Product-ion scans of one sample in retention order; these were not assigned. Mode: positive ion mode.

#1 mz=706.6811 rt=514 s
| m/z | rel. int. |
|---|---|
| 59.0620 | 17 |
| 184.0720 | 3 |
| 262.2532 | 2 |
| 263.2581 | 1 |
| 264.2675 | 1 |
| 265.2722 | 1 |
| 280.2596 | 1 |
| 308.2968 | 1 |
| 333.2766 | 1 |
| 409.3309 | 1 |
| 411.3451 | 2 |
| 489.3949 | 2 |
| 517.4264 | 2 |
| 526.9061 | 1 |
| 580.3573 | 1 |
| 606.6136 | 1 |
| 607.6205 | 2 |
| 629.5414 | 1 |
| 630.6210 | 3 |
| 642.6197 | 1 |
| 647.5425 | 2 |
| 648.6346 | 2 |
| 688.6740 | 1 |
| 689.5560 | 1 |
| 689.5881 | 1 |
| 704.3943 | 1 |
| 706.6827 | 100 |

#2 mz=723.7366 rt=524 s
| m/z | rel. int. |
|---|---|
| 59.0654 | 2 |
| 88.1123 | 32 |
| 184.0688 | 2 |
| 250.2536 | 2 |
| 264.2665 | 5 |
| 282.2787 | 1 |
| 495.2695 | 2 |
| 540.4728 | 2 |
| 551.3241 | 3 |
| 579.3472 | 4 |
| 580.3447 | 1 |
| 600.6158 | 2 |
| 618.6189 | 14 |
| 624.6238 | 1 |
| 625.5244 | 2 |
| 636.6296 | 7 |
| 663.4512 | 7 |
| 663.4840 | 3 |
| 663.5284 | 2 |
| 663.5521 | 2 |
| 664.4717 | 14 |
| 664.5266 | 3 |
| 665.4621 | 1 |
| 705.5593 | 2 |
| 706.4927 | 8 |
| 706.5106 | 3 |
| 723.7334 | 100 |

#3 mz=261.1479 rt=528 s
| m/z | rel. int. |
|---|---|
| 98.9751 | 100 |
| 99.9788 | 40 |
| 116.9839 | 4 |
| 117.9936 | 4 |
| 119.0861 | 3 |
| 140.0014 | 29 |
| 140.9644 | 5 |
| 141.0054 | 27 |
| 141.0365 | 6 |
| 158.0093 | 4 |
| 158.9941 | 15 |
| 159.0021 | 10 |
| 159.0322 | 29 |
| 159.0684 | 5 |
| 159.9982 | 13 |
| 160.0370 | 31 |
| 177.0440 | 9 |
| 178.0059 | 11 |
| 178.9609 | 3 |
| 200.0639 | 3 |
| 200.9722 | 5 |
| 201.0656 | 7 |
| 205.1320 | 3 |
| 242.9713 | 4 |

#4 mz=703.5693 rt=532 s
| m/z | rel. int. |
|---|---|
| 184.0723 | 30 |
| 335.2201 | 2 |
| 523.9123 | 1 |
| 672.6265 | 29 |
| 685.5646 | 1 |
| 685.6364 | 1 |
| 685.6893 | 1 |
| 703.5714 | 100 |

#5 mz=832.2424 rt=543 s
| m/z | rel. int. |
|---|---|
| 146.9809 | 1 |
| 147.0646 | 1 |
| 184.0724 | 17 |
| 185.0764 | 4 |
| 186.0786 | 1 |
| 221.0837 | 4 |
| 239.0941 | 1 |
| 266.9999 | 1 |
| 281.0511 | 7 |
| 285.0102 | 1 |
| 295.1037 | 1 |
| 299.0627 | 2 |
| 341.0190 | 3 |
| 355.0704 | 27 |
| 415.0370 | 3 |
| 429.0889 | 4 |
| 489.0602 | 1 |
| 503.1101 | 3 |
| 514.3600 | 1 |
| 575.5031 | 1 |
| 577.1283 | 2 |
| 627.5390 | 2 |
| 649.5190 | 16 |
| 689.5682 | 1 |
| 772.6110 | 4 |
| 773.5115 | 23 |
| 814.7010 | 1 |
| 815.2128 | 1 |
| 832.2411 | 100 |

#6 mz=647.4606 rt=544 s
| m/z | rel. int. |
|---|---|
| 264.2679 | 4 |
| 265.2712 | 3 |
| 266.2838 | 1 |
| 267.2860 | 1 |
| 278.2827 | 13 |
| 279.2867 | 9 |
| 282.2772 | 1 |
| 283.2824 | 1 |
| 291.1131 | 1 |
| 292.2975 | 1 |
| 293.3018 | 1 |
| 296.2937 | 2 |
| 297.2963 | 1 |
| 347.1744 | 2 |
| 385.2260 | 1 |
| 441.2897 | 3 |
| 591.3962 | 1 |
| 617.6368 | 1 |
| 629.6389 | 5 |
| 645.3630 | 1 |
| 647.4581 | 100 |

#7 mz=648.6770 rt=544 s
| m/z | rel. int. |
|---|---|
| 264.2673 | 23 |
| 265.2712 | 29 |
| 266.2762 | 14 |
| 267.2881 | 9 |
| 268.2965 | 5 |
| 278.2840 | 44 |
| 279.2868 | 67 |
| 280.2898 | 21 |
| 282.2808 | 6 |
| 282.3144 | 61 |
| 291.1131 | 10 |
| 292.1171 | 5 |
| 292.2990 | 6 |
| 296.2930 | 6 |
| 297.2988 | 12 |
| 298.3047 | 5 |
| 300.3269 | 9 |
| 347.1757 | 12 |
| 348.1833 | 7 |
| 366.3722 | 6 |
| 441.2908 | 14 |
| 442.2957 | 16 |
| 592.4081 | 10 |
| 618.6479 | 9 |
| 630.6490 | 100 |
| 646.3692 | 15 |

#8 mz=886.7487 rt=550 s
| m/z | rel. int. |
|---|---|
| 184.0718 | 3 |
| 277.2155 | 1 |
| 551.4970 | 1 |
| 565.4835 | 1 |
| 567.4378 | 1 |
| 573.4844 | 1 |
| 575.5049 | 3 |
| 587.4659 | 8 |
| 589.4838 | 18 |
| 591.4987 | 4 |
| 599.5029 | 12 |
| 601.5194 | 7 |
| 613.4829 | 4 |
| 615.5004 | 1 |
| 645.4787 | 1 |
| 742.5550 | 1 |
| 769.4783 | 1 |
| 782.5777 | 1 |
| 797.6414 | 1 |
| 798.6254 | 1 |
| 804.5568 | 1 |
| 810.6100 | 1 |
| 826.6635 | 1 |
| 827.6415 | 1 |
| 827.6746 | 1 |
| 828.5508 | 2 |
| 839.4883 | 1 |
| 851.7130 | 1 |
| 868.7211 | 2 |
| 869.7088 | 1 |
| 869.7285 | 4 |
| 880.7347 | 1 |
| 883.8625 | 1 |
| 886.7389 | 100 |

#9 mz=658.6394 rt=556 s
| m/z | rel. int. |
|---|---|
| 360.3531 | 18 |
| 640.6304 | 100 |

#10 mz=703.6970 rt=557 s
| m/z | rel. int. |
|---|---|
| 184.0729 | 35 |
| 343.2534 | 2 |
| 344.2578 | 2 |
| 439.3794 | 2 |
| 475.3826 | 2 |
| 481.4315 | 3 |
| 503.4101 | 3 |
| 643.6726 | 2 |
| 685.5522 | 2 |
| 700.6638 | 14 |
| 703.6927 | 100 |

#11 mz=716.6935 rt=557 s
| m/z | rel. int. |
|---|---|
| 59.0629 | 22 |
| 184.0729 | 2 |
| 399.0267 | 2 |
| 439.3791 | 3 |
| 575.5038 | 9 |
| 627.2729 | 3 |
| 684.6292 | 3 |
| 698.6907 | 2 |
| 699.5972 | 36 |
| 714.2903 | 5 |
| 716.6951 | 100 |

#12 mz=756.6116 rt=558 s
| m/z | rel. int. |
|---|---|
| 184.0726 | 2 |
| 337.2409 | 14 |
| 355.2529 | 6 |
| 397.2939 | 2 |
| 416.3091 | 2 |
| 696.5878 | 32 |
| 714.6006 | 1 |
| 756.6088 | 100 |

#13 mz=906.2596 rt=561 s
| m/z | rel. int. |
|---|---|
| 184.0731 | 9 |
| 207.0321 | 1 |
| 221.0845 | 3 |
| 281.0513 | 3 |
| 295.1030 | 1 |
| 299.0625 | 1 |
| 341.0187 | 4 |
| 355.0705 | 13 |
| 359.0291 | 1 |
| 369.1225 | 1 |
| 415.0376 | 1 |
| 429.0894 | 19 |
| 489.0556 | 1 |
| 503.1077 | 2 |
| 577.1281 | 1 |
| 651.1447 | 1 |
| 847.6484 | 1 |
| 889.2336 | 1 |
| 903.8096 | 1 |
| 906.2615 | 100 |

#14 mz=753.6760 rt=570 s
| m/z | rel. int. |
|---|---|
| 59.0614 | 9 |
| 413.2632 | 3 |
| 439.3792 | 12 |
| 521.4548 | 13 |
| 543.4330 | 14 |
| 543.4494 | 9 |
| 547.4746 | 8 |
| 681.6587 | 3 |
| 694.5148 | 5 |
| 694.5247 | 5 |
| 735.7515 | 3 |
| 743.6168 | 100 |

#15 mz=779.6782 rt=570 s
| m/z | rel. int. |
|---|---|
| 59.0635 | 12 |
| 209.0105 | 1 |
| 210.0130 | 1 |
| 221.0455 | 3 |
| 222.0494 | 2 |
| 237.0412 | 1 |
| 238.0434 | 1 |
| 240.0584 | 1 |
| 462.2933 | 2 |
| 473.3321 | 2 |
| 474.3335 | 3 |
| 479.3043 | 1 |
| 480.3145 | 1 |
| 490.3360 | 2 |
| 491.3474 | 2 |
| 492.3372 | 2 |
| 499.4555 | 2 |
| 508.3387 | 1 |
| 523.5397 | 1 |
| 597.4843 | 1 |
| 720.5470 | 2 |
| 732.5814 | 1 |
| 743.6240 | 1 |
| 744.5941 | 3 |
| 744.6275 | 16 |
| 744.6606 | 1 |
| 761.5789 | 1 |
| 761.6548 | 1 |
| 762.6305 | 12 |
| 779.6876 | 100 |

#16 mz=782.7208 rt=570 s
| m/z | rel. int. |
|---|---|
| 88.1126 | 6 |
| 184.0728 | 100 |
| 577.5137 | 5 |
| 599.5016 | 14 |
| 723.4913 | 21 |
| 782.7100 | 5 |

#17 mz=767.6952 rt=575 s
| m/z | rel. int. |
|---|---|
| 184.0743 | 3 |
| 264.2430 | 1 |
| 265.2481 | 1 |
| 319.2601 | 1 |
| 464.3826 | 1 |
| 466.3938 | 4 |
| 467.3931 | 1 |
| 468.4118 | 11 |
| 469.4166 | 9 |
| 470.4155 | 6 |
| 492.4093 | 3 |
| 493.4159 | 4 |
| 494.4192 | 5 |
| 495.4352 | 2 |
| 496.4425 | 3 |
| 519.4346 | 3 |
| 520.4451 | 2 |
| 521.4443 | 7 |
| 522.4517 | 8 |
| 523.4631 | 1 |
| 524.4694 | 1 |
| 548.4777 | 4 |
| 549.4762 | 6 |
| 549.5016 | 2 |
| 550.4831 | 7 |
| 551.4880 | 2 |
| 552.4912 | 2 |
| 577.5102 | 5 |
| 578.5137 | 7 |
| 626.5370 | 1 |
| 627.5300 | 1 |
| 707.4940 | 2 |
| 708.5267 | 3 |
| 732.6586 | 1 |
| 749.7354 | 1 |
| 767.6851 | 100 |

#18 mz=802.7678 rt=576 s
| m/z | rel. int. |
|---|---|
| 184.0723 | 24 |
| 185.0751 | 4 |
| 263.2346 | 2 |
| 264.2675 | 4 |
| 266.2865 | 2 |
| 282.2744 | 2 |
| 493.4242 | 9 |
| 502.4995 | 4 |
| 503.4089 | 11 |
| 504.5114 | 2 |
| 505.4265 | 12 |
| 507.4419 | 3 |
| 517.4228 | 2 |
| 519.4371 | 4 |
| 520.5050 | 15 |
| 522.5240 | 28 |
| 538.5200 | 4 |
| 540.5361 | 9 |
| 543.4406 | 3 |
| 545.4592 | 6 |
| 546.5265 | 3 |
| 547.4748 | 5 |
| 548.5385 | 3 |
| 559.4714 | 2 |
| 561.4827 | 3 |
| 564.5336 | 2 |
| 573.4879 | 11 |
| 575.5047 | 2 |
| 585.4959 | 2 |
| 587.5002 | 2 |
| 601.5205 | 36 |
| 743.4675 | 2 |
| 767.6615 | 3 |
| 784.7556 | 26 |
| 785.6644 | 4 |
| 802.7637 | 100 |

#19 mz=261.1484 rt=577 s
| m/z | rel. int. |
|---|---|
| 54.9892 | 4 |
| 81.0702 | 5 |
| 98.9757 | 100 |
| 99.9781 | 26 |
| 140.0035 | 7 |
| 141.0067 | 25 |
| 141.0417 | 14 |
| 149.1284 | 7 |
| 158.0094 | 5 |
| 158.9955 | 35 |
| 159.0338 | 24 |
| 159.9982 | 5 |
| 160.0095 | 9 |
| 160.0344 | 16 |
| 177.0413 | 5 |
| 201.0633 | 8 |
| 218.1882 | 6 |

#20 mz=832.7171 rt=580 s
| m/z | rel. int. |
|---|---|
| 184.0723 | 16 |
| 519.4355 | 3 |
| 541.4252 | 2 |
| 599.5068 | 2 |
| 621.4829 | 2 |
| 649.5139 | 8 |
| 773.5087 | 11 |
| 815.6934 | 2 |
| 821.6625 | 39 |
| 829.9214 | 1 |
| 832.7147 | 100 |

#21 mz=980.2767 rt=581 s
| m/z | rel. int. |
|---|---|
| 147.0619 | 1 |
| 207.0281 | 1 |
| 221.0833 | 3 |
| 281.0510 | 9 |
| 295.1006 | 2 |
| 299.0587 | 2 |
| 341.0149 | 3 |
| 355.0712 | 9 |
| 359.0269 | 1 |
| 369.1198 | 3 |
| 415.0338 | 5 |
| 429.0885 | 14 |
| 503.1080 | 9 |
| 822.6620 | 11 |
| 835.6633 | 2 |
| 837.6830 | 1 |
| 898.6958 | 6 |
| 898.7292 | 6 |
| 920.5578 | 1 |
| 920.6691 | 3 |
| 921.6779 | 10 |
| 921.7336 | 2 |
| 922.6923 | 8 |
| 945.7368 | 2 |
| 945.8106 | 1 |
| 963.8212 | 3 |
| 980.2786 | 100 |

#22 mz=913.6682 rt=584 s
| m/z | rel. int. |
|---|---|
| 599.5042 | 3 |
| 600.5076 | 6 |
| 601.5193 | 26 |
| 602.5233 | 64 |
| 896.7427 | 20 |
| 897.7024 | 10 |
| 897.7364 | 2 |
| 913.6711 | 100 |

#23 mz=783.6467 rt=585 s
| m/z | rel. int. |
|---|---|
| 59.0624 | 1 |
| 184.0724 | 19 |
| 185.0750 | 3 |
| 439.3777 | 1 |
| 467.4077 | 1 |
| 495.4319 | 1 |
| 523.4714 | 3 |
| 527.4039 | 1 |
| 577.5117 | 1 |
| 578.5192 | 1 |
| 599.5021 | 1 |
| 600.4983 | 2 |
| 723.5237 | 1 |
| 724.4980 | 2 |
| 783.6428 | 100 |

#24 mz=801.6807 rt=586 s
| m/z | rel. int. |
|---|---|
| 184.0721 | 24 |
| 783.6702 | 8 |
| 801.6823 | 100 |

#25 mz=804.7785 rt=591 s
| m/z | rel. int. |
|---|---|
| 184.0733 | 3 |
| 264.2667 | 2 |
| 284.2943 | 3 |
| 495.4451 | 2 |
| 504.5145 | 4 |
| 505.4248 | 11 |
| 507.4391 | 15 |
| 509.4551 | 8 |
| 517.4201 | 4 |
| 519.4412 | 5 |
| 522.5243 | 39 |
| 531.4421 | 10 |
| 533.4570 | 10 |
| 540.5368 | 14 |
| 541.4217 | 3 |
| 545.4532 | 6 |
| 547.4713 | 12 |
| 548.5394 | 6 |
| 549.4899 | 8 |
| 559.4738 | 4 |
| 561.4880 | 7 |
| 563.5074 | 5 |
| 566.5547 | 2 |
| 575.5016 | 25 |
| 577.5166 | 3 |
| 589.5203 | 4 |
| 597.4850 | 3 |
| 603.5369 | 12 |
| 621.4821 | 9 |
| 744.6242 | 2 |
| 745.4827 | 5 |
| 786.6781 | 3 |
| 786.7667 | 19 |
| 787.6785 | 4 |
| 797.6625 | 54 |
| 804.7805 | 100 |

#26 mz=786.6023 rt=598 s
| m/z | rel. int. |
|---|---|
| 184.0726 | 26 |
| 786.6033 | 100 |

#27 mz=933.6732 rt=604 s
| m/z | rel. int. |
|---|---|
| 875.7114 | 63 |
| 930.8273 | 4 |
| 933.6693 | 100 |

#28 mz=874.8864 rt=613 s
| m/z | rel. int. |
|---|---|
| 261.2215 | 3 |
| 263.2369 | 6 |
| 264.2406 | 5 |
| 573.4893 | 8 |
| 574.4929 | 27 |
| 575.5011 | 62 |
| 576.5074 | 95 |
| 577.5105 | 100 |
| 578.5229 | 19 |
| 579.5267 | 19 |
| 599.5051 | 26 |
| 600.5083 | 77 |
| 601.5114 | 89 |
| 602.5232 | 16 |
| 603.5270 | 19 |
| 839.7425 | 10 |
| 857.7526 | 76 |
| 871.9581 | 5 |

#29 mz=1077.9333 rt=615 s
| m/z | rel. int. |
|---|---|
| 184.0727 | 16 |
| 599.5053 | 1 |
| 601.5193 | 2 |
| 621.4850 | 2 |
| 623.5040 | 3 |
| 793.6592 | 1 |
| 795.6718 | 3 |
| 797.6888 | 1 |
| 903.7420 | 15 |
| 1074.4888 | 1 |
| 1077.9313 | 100 |

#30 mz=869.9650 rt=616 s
| m/z | rel. int. |
|---|---|
| 261.2193 | 5 |
| 543.4828 | 6 |
| 575.5029 | 5 |
| 586.4884 | 5 |
| 587.5060 | 11 |
| 589.5222 | 9 |
| 591.5361 | 10 |
| 599.5016 | 45 |
| 601.5202 | 11 |
| 771.6544 | 5 |
| 851.7484 | 17 |
| 851.8484 | 6 |
| 852.7582 | 5 |
| 853.7232 | 6 |
| 866.7322 | 100 |

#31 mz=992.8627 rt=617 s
| m/z | rel. int. |
|---|---|
| 88.0796 | 2 |
| 88.1133 | 14 |
| 599.4943 | 1 |
| 601.5296 | 1 |
| 603.5371 | 1 |
| 623.5014 | 1 |
| 828.5629 | 1 |
| 828.7194 | 2 |
| 891.7321 | 1 |
| 932.7174 | 4 |
| 932.7673 | 2 |
| 932.8322 | 4 |
| 934.8637 | 2 |
| 975.6877 | 3 |
| 975.7410 | 1 |
| 975.7883 | 1 |
| 975.8317 | 1 |
| 982.7808 | 1 |
| 982.8870 | 1 |
| 992.8621 | 100 |

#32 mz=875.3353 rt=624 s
| m/z | rel. int. |
|---|---|
| 263.2365 | 6 |
| 265.2523 | 3 |
| 575.5026 | 92 |
| 576.5064 | 52 |
| 577.5176 | 85 |
| 578.5212 | 49 |
| 601.5184 | 100 |
| 602.5223 | 59 |
| 603.5338 | 7 |
| 604.5361 | 7 |
| 857.7614 | 5 |
| 858.7646 | 20 |

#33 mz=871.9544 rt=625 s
| m/z | rel. int. |
|---|---|
| 262.2579 | 3 |
| 263.2546 | 6 |
| 264.2679 | 8 |
| 265.2738 | 4 |
| 313.2718 | 4 |
| 339.2858 | 4 |
| 443.3872 | 4 |
| 501.4699 | 5 |
| 527.4833 | 12 |
| 545.4894 | 20 |
| 551.5035 | 9 |
| 573.4807 | 8 |
| 574.4832 | 14 |
| 575.5047 | 78 |
| 577.5176 | 21 |
| 589.5120 | 7 |
| 591.5391 | 4 |
| 598.4990 | 6 |
| 599.5076 | 40 |
| 601.5183 | 41 |
| 603.5400 | 4 |
| 614.6191 | 11 |
| 615.6211 | 6 |
| 617.5215 | 5 |
| 619.5292 | 5 |
| 839.7418 | 7 |
| 854.7446 | 3 |
| 855.7419 | 15 |
| 857.7557 | 100 |

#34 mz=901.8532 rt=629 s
| m/z | rel. int. |
|---|---|
| 263.2365 | 4 |
| 339.2893 | 5 |
| 552.5060 | 3 |
| 576.5070 | 5 |
| 577.5190 | 11 |
| 578.5226 | 20 |
| 599.5034 | 21 |
| 600.5074 | 40 |
| 601.5190 | 64 |
| 602.5218 | 100 |
| 603.5344 | 55 |
| 604.5374 | 86 |
| 605.5497 | 7 |
| 606.5533 | 12 |
| 627.5349 | 9 |
| 628.5387 | 23 |
| 866.7688 | 7 |
| 884.7789 | 52 |
| 898.9005 | 5 |

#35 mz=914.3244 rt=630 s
| m/z | rel. int. |
|---|---|
| 265.2559 | 2 |
| 287.2355 | 2 |
| 339.2874 | 3 |
| 587.5089 | 2 |
| 589.5189 | 10 |
| 591.5344 | 10 |
| 592.5372 | 14 |
| 593.5424 | 14 |
| 599.5038 | 7 |
| 601.5187 | 53 |
| 603.5363 | 8 |
| 608.8627 | 3 |
| 609.8677 | 29 |
| 610.8741 | 30 |
| 611.8787 | 24 |
| 612.8848 | 11 |
| 613.8896 | 6 |
| 614.5253 | 3 |
| 614.6229 | 4 |
| 615.5346 | 65 |
| 617.5512 | 59 |
| 623.4991 | 5 |
| 625.5116 | 4 |
| 626.5198 | 4 |
| 627.5334 | 15 |
| 629.5472 | 7 |
| 632.6349 | 34 |
| 634.6517 | 16 |
| 650.6445 | 13 |
| 652.6608 | 2 |
| 856.7481 | 2 |
| 896.8775 | 30 |
| 897.7924 | 26 |
| 905.7513 | 43 |
| 911.9194 | 2 |
| 914.3289 | 100 |

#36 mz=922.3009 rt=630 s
| m/z | rel. int. |
|---|---|
| 575.5029 | 1 |
| 577.5201 | 3 |
| 601.5187 | 2 |
| 623.5024 | 1 |
| 625.5206 | 2 |
| 649.5184 | 1 |
| 905.7659 | 1 |
| 919.7797 | 1 |
| 922.3036 | 100 |

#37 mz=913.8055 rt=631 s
| m/z | rel. int. |
|---|---|
| 264.2704 | 1 |
| 287.2346 | 1 |
| 565.5190 | 1 |
| 566.5256 | 2 |
| 590.5267 | 1 |
| 591.5379 | 5 |
| 592.5392 | 8 |
| 599.5031 | 2 |
| 600.5057 | 2 |
| 601.5148 | 1 |
| 604.5447 | 1 |
| 609.8641 | 2 |
| 610.8740 | 3 |
| 611.5060 | 1 |
| 611.8813 | 2 |
| 612.5028 | 1 |
| 612.8908 | 1 |
| 613.5175 | 1 |
| 613.8867 | 1 |
| 614.5234 | 2 |
| 615.5356 | 2 |
| 615.6299 | 1 |
| 616.5391 | 3 |
| 625.5206 | 1 |
| 626.5242 | 2 |
| 628.5364 | 1 |
| 630.6150 | 1 |
| 631.6230 | 2 |
| 632.6389 | 1 |
| 633.6408 | 1 |
| 640.5376 | 1 |
| 855.7410 | 10 |
| 867.7449 | 5 |
| 895.8680 | 6 |
| 896.7741 | 4 |
| 913.8037 | 100 |

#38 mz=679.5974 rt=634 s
| m/z | rel. int. |
|---|---|
| 121.1025 | 1 |
| 147.1141 | 1 |
| 311.2554 | 21 |
| 369.3529 | 4 |
| 381.3547 | 3 |
| 382.3574 | 2 |
| 662.4518 | 1 |
| 679.5983 | 100 |

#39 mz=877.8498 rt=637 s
| m/z | rel. int. |
|---|---|
| 265.2540 | 5 |
| 266.2574 | 3 |
| 575.5051 | 12 |
| 576.5085 | 22 |
| 577.5189 | 73 |
| 578.5223 | 100 |
| 579.1376 | 7 |
| 579.5331 | 14 |
| 580.5381 | 18 |
| 603.5349 | 54 |
| 604.5387 | 87 |
| 606.5511 | 3 |
| 860.7806 | 11 |
| 874.9821 | 4 |

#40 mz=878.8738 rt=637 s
| m/z | rel. int. |
|---|---|
| 265.2532 | 3 |
| 575.5048 | 4 |
| 576.5082 | 12 |
| 577.5186 | 56 |
| 578.5233 | 100 |
| 579.5259 | 97 |
| 580.5383 | 11 |
| 581.5422 | 10 |
| 603.5363 | 26 |
| 604.5396 | 78 |
| 605.5425 | 82 |
| 861.7848 | 9 |
| 875.9833 | 3 |

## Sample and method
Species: Homo sapiens
Preparation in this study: Serum lipid extraction.
Material: serum
Clinical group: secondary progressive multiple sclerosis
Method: LC-QTOF positive mode
Project: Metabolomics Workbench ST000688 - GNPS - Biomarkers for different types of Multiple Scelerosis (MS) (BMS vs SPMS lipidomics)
